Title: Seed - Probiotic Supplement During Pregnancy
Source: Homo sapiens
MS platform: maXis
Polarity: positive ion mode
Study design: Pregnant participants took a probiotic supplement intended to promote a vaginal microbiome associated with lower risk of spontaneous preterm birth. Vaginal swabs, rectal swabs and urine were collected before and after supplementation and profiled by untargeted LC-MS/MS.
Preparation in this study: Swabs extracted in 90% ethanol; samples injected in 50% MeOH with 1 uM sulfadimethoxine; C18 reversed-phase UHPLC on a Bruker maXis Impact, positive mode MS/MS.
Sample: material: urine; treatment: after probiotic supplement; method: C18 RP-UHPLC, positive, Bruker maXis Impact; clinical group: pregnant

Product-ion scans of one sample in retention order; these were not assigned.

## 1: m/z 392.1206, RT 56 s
strong (>30%): 121.0292
medium (5-30%): 196.0614 197.0674 122.0323

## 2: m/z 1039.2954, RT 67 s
strong (>30%): 205.0983
medium (5-30%): 188.0709 206.1013 227.0802 409.1873

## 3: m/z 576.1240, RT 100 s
strong (>30%): 236.0219 397.0675 254.0325 218.0118 415.0779 192.0323 327.0996 174.0221 210.0431
medium (5-30%): 398.0717 309.0907 345.1106 416.0802 353.0782 272.0426 228.0524 219.0151 237.0250 371.0899 255.0351 328.1028 105.0337
weak (<5%): 358.0582 310.0922

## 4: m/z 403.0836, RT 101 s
strong (>30%): 224.0276 105.0327
medium (5-30%): 295.0981 147.0432 134.0603 225.1072 339.0863 225.0309 227.1220 196.0244 180.0399 383.0796 221.0768 106.0360 300.0779 282.0732
weak (<5%): 162.0523 344.0718

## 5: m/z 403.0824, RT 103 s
strong (>30%): 224.0265 105.0331
medium (5-30%): 295.0981 227.1222 339.0883 225.0314 344.0702 225.1069 383.0737 147.0447 282.0643 134.0581
weak (<5%): 300.0746 202.0435

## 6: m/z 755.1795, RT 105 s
strong (>30%): 397.0690 415.0785
medium (5-30%): 416.0820 254.0334 398.0703 236.0230 218.0113 327.1009 353.0795 371.0895
weak (<5%): 345.1074

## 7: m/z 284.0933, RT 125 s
strong (>30%): 91.0554 259.0753 142.0189 124.0083
medium (5-30%): 97.9919 277.0852 185.0241 270.0742 152.0315 169.0597 203.0366 151.0487 160.0282 188.0384 123.0540 206.0488 218.0489 130.0498 200.0392 221.0485 260.0782 224.0620 260.0609 192.0351 242.0773 278.0716 157.0287 242.0491

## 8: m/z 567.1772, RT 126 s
strong (>30%): 259.0770 277.0872
medium (5-30%): 303.0726 344.1310 260.0787 287.1018 567.1742 304.0809 278.0880 479.1929 130.0512
weak (<5%): 395.1298 200.0381 327.1096 210.0470

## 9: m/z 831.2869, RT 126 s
strong (>30%): 567.1768 259.0767 568.1783 277.0868 344.1275
medium (5-30%): 479.1991 523.1890 309.0843 287.0995 524.1871 345.1198 435.1269 278.0908 303.0694 260.0789
weak (<5%): 480.1930 395.1290 462.1684

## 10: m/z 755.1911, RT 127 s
strong (>30%): 567.1760 259.0767 277.0878 287.1015 344.1301 568.1800
medium (5-30%): 491.0789 479.1975 260.0790 321.0769 509.0868 339.0863 303.0661 523.1882 232.9846 278.0906 395.1301 309.0815 322.0809 345.1326 524.1885 550.1492 379.0207 242.0519 510.1071 462.1706 492.0837
weak (<5%): 377.1185

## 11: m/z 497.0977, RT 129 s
strong (>30%): 287.1006 158.0983
medium (5-30%): 214.0876 231.1137 309.0854 288.1044 130.0497 232.9878 265.0931 244.9801 226.9717 188.0722 262.9893 271.0785 163.0031 288.0605 233.9848
weak (<5%): 310.0879 270.0780 232.1162 159.0999

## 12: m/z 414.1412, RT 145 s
strong (>30%): 177.0551 136.0627
medium (5-30%): 162.0412 220.0940 117.0333 163.0399 178.0567 165.0939 137.0633 281.1018
weak (<5%): 145.0297

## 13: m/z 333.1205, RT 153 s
strong (>30%): 196.0728
medium (5-30%): 96.0687 124.0883 150.0680 170.0936 120.0468 197.0755 153.0671 109.0784 146.0236
weak (<5%): 333.1188 95.0617

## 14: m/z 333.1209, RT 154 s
strong (>30%): 196.0724 124.0881 150.0675
medium (5-30%): 170.0933 146.0241 96.0696 120.0454 151.0715 109.0788 178.0610 197.0739 125.0906
weak (<5%): 153.0656 122.0716 97.0734 83.0594

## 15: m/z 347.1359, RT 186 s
strong (>30%): 196.0724 124.0877 150.0671
medium (5-30%): 170.0924 146.0234 197.0750 122.0728 217.1364 125.0932 96.0690 151.0712
weak (<5%): 178.0620

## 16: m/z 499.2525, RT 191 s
strong (>30%): 323.2199
medium (5-30%): 499.2492 203.0706 324.2236
weak (<5%): 199.0219

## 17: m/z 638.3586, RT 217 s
strong (>30%): 158.0571 156.0411 369.1531 444.2506 293.1463
medium (5-30%): 426.2364 429.1752 253.1424 445.2487 295.1536 370.1591 193.1205 159.0605 427.2413 442.2336 145.0596 232.0921 285.1573 254.1501 447.2374 157.0474 620.2831 253.1979 195.1376 269.1894 462.2583
weak (<5%): 287.1114 197.0830

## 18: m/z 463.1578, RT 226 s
strong (>30%): 287.1263 463.1570
medium (5-30%): 288.1294 151.0762 199.0229

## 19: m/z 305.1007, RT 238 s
strong (>30%): 147.0815 85.0294 165.0919
medium (5-30%): 249.1128 123.0449 144.1023

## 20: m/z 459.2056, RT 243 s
strong (>30%): 281.1732 217.1601
medium (5-30%): 265.1625 282.1764 457.2036 203.0714 288.1609 218.1626 159.1187

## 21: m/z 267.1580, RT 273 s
strong (>30%): 151.0767
medium (5-30%): 152.0789 165.0556 123.0831 147.0434 193.0867 135.0790 133.0652
weak (<5%): 95.0849 167.0631

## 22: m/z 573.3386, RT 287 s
strong (>30%): 257.2268 283.2435
medium (5-30%): 301.2540 258.2314 141.0193 175.1501 161.1338 159.0324 284.2451 302.2566
weak (<5%): 151.1143

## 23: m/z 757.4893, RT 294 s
strong (>30%): 273.2223 255.2114
medium (5-30%): 274.2253 256.2170 291.2332 431.2375 511.2208 141.0183 489.2391 199.1515 291.1594
weak (<5%): 432.2449 275.2314

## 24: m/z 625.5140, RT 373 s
strong (>30%): 622.0295 623.0314
medium (5-30%): 540.0062 324.2517
weak (<5%): 477.9901

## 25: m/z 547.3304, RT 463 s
strong (>30%): 375.1722
medium (5-30%): 431.2355 319.1104 376.1761 509.2782 487.2970 432.2375 320.1129 263.0474

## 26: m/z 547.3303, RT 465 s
strong (>30%): 375.1737 509.2797 431.2361
medium (5-30%): 319.1117 376.1758 487.2956 432.2395 263.0488 510.2841 320.1167
weak (<5%): 377.1786

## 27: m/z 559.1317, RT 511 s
strong (>30%): 559.1324
weak (<5%): 301.0530

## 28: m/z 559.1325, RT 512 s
strong (>30%): 559.1324

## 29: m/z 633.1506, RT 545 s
strong (>30%): 633.1501
weak (<5%): 357.0681 361.0242 358.0736 355.0743 223.0661 356.0727 281.0464 224.0652 299.0646 285.0073 360.0304 225.0523 287.0089

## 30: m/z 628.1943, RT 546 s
strong (>30%): 355.0720 223.0656 285.0107 356.0649 299.0617 266.9980 225.0470 371.1018 357.0715 341.0182
medium (5-30%): 281.0539 286.0067 430.0887 300.0611 91.0578 372.1041 429.0876 360.0363 361.0298 282.0579 224.0666

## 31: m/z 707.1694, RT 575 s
strong (>30%): 707.1700
weak (<5%): 357.0713 355.0716 356.0726 223.0629 281.0550 299.0626 358.0715 372.1014 361.0226 373.0981 300.0656 343.0205 287.0113 73.0478 371.1020 225.0640 268.9986 359.0329 224.0680

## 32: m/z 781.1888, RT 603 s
strong (>30%): 781.1876
medium (5-30%): 357.0694 355.0709 356.0718
weak (<5%): 223.0650 299.0646 371.0996 373.1016 361.0222 431.0862 372.1046 301.0602 225.0658 224.0644 343.0150 149.0480 358.0649 362.0269 300.0682 285.0116 341.0222 226.0411 429.0935 374.0944 287.0086 167.0567 281.0511 430.0977

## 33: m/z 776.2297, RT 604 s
strong (>30%): 355.0707 299.0628 223.0646 356.0709
medium (5-30%): 371.1024 359.0301 429.0883 285.0116 281.0523 341.0195 357.0694 372.1013 300.0632 225.0453 431.0888 360.0270 167.0553 224.0654 267.0009 373.0946 297.0828 361.0269 430.0902 282.0520 149.0458 445.1177
weak (<5%): 73.0477 446.1201

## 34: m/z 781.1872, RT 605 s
strong (>30%): 781.1885
medium (5-30%): 357.0683 355.0718 356.0733 299.0625 223.0655 361.0320 285.0120 281.0524 431.0882 359.0294
weak (<5%): 358.0678 373.1008 429.0878 341.0213 360.0305 225.0455 301.0589 362.0278 225.0607 300.0638 224.0679 430.0866 149.0442 372.1016 287.0130 282.0504 371.1041

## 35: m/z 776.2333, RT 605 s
strong (>30%): 355.0705 356.0713 299.0638 359.0296
medium (5-30%): 371.1007 223.0665 281.0528 429.0869 341.0180 357.0693 285.0103 372.1055 266.9983 297.0869 300.0636 342.0214 224.0668 373.0938 415.0384 430.0910 225.0433 149.0460 445.1217 282.0529 358.0730 286.0097 360.0302 431.0846

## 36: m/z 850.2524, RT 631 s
strong (>30%): 355.0717 371.1031 356.0705
medium (5-30%): 299.0639 223.0645 429.0910 359.0296 357.0687 281.0525 341.0191 285.0110 430.0919 445.1221 372.1050 431.0863 373.0949 360.0305 267.0007 224.0647 297.0814 300.0677
weak (<5%): 446.1232 282.0524 207.0326 343.0120

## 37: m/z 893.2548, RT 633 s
strong (>30%): 355.0694 356.0724 429.0892 299.0616 359.0299
medium (5-30%): 357.0673 285.0128 341.0178 371.1055 445.1234 281.0538 223.0673 415.0414 430.0896 360.0311 361.0277 297.0804 373.0998 267.0006 372.1018 431.0883 301.0661 282.0529 342.0208 149.0454 167.0524 300.0719 343.0166

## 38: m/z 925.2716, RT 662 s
strong (>30%): 355.0711 371.1026 429.0900 356.0723
medium (5-30%): 359.0302 299.0628 357.0682 223.0659 372.1035 341.0197 445.1219 285.0113 430.0924 281.0517 373.0995 431.0875 360.0320 300.0657 297.0826 446.1206 267.0012 361.0259 358.0691 301.0642 415.0378 225.0440 286.0107
weak (<5%): 342.0215

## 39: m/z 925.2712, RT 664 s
strong (>30%): 355.0710 359.0311 371.1016
medium (5-30%): 356.0719 429.0914 299.0636 357.0683 341.0192 223.0656 372.1025 281.0514 360.0302 373.0994 445.1189 430.0905 285.0129 431.0885 149.0461 297.0828 300.0642 267.0018 225.0445 224.0667 342.0173
weak (<5%): 73.0474 221.0860 415.0392 446.1278

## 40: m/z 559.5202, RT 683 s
strong (>30%): 559.5166
weak (<5%): 80.9511 330.8455 120.0035

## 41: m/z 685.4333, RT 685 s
strong (>30%): 685.4363
weak (<5%): 622.0217

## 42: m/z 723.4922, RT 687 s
strong (>30%): 685.4365 686.4396
medium (5-30%): 607.3912 551.3298 495.2671 663.4510 552.3312 608.3926
weak (<5%): 687.4396 664.4574 496.2729

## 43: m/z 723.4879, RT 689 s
strong (>30%): 685.4384 686.4433
medium (5-30%): 607.3914 551.3305 495.2673 552.3304 663.4440 496.2748
weak (<5%): 608.3930
